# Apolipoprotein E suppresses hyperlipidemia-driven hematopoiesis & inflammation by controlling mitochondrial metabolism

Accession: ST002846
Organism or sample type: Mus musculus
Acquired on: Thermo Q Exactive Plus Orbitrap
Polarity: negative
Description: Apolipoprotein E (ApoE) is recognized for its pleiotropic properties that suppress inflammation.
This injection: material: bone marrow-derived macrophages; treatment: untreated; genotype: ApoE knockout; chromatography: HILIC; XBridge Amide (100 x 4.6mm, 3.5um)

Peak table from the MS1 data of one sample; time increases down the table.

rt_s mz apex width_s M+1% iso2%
475 212.0904 2.3e5 12 - -
475 134.0474 2.1e5 111 - -
475 228.0644 2.0e5 12 - -
475 218.8926 2.0e5 7 - -
475 202.9875 1.8e5 8 - -
475 77.0398 1.5e5 7 - -
475 140.9863 1.4e5 8 - -
475 102.9567 1.4e5 10 - -
475 130.0940 1.3e5 13 - -
475 151.8743 1.3e5 13 - -
475 187.0108 1.3e5 13 - -
475 130.0472 1.1e5 15 - -
475 161.8424 1.0e5 25 - -
475 141.0101 9.7e4 20 - -
475 130.0332 8.4e4 12 - -
476 125.9002 3.1e5 54 - -
476 169.8343 2.9e5 19 - -
476 176.9812 2.7e5 18 - -
476 154.8689 2.2e5 15 - -
476 188.9818 2.0e5 10 - -
476 157.8628 2.0e5 17 - -
476 156.8659 1.9e5 14 - -
476 172.8424 1.9e5 12 - -
476 150.0232 1.7e5 7 - -
476 114.9362 1.4e5 15 - -
476 114.0198 1.4e5 18 - -
476 192.9674 1.0e5 30 - -
476 273.1708 8.1e4 12 - -
476 183.0666 6.2e4 17 - -
478 118.9696 6.4e5 30 - -
478 167.8342 6.2e5 23 - -
478 172.0617 4.2e5 8 - -
478 182.0460 2.3e5 12 - -
478 174.8396 1.5e5 10 - -
478 187.0726 8.9e4 9 - -
478 159.8452 8.8e4 23 - -
478 223.0648 8.5e4 12 - -
478 114.9207 8.0e4 39 - -
478 242.0341 5.9e4 52 - -
480 156.0303 1.5e5 10 - -
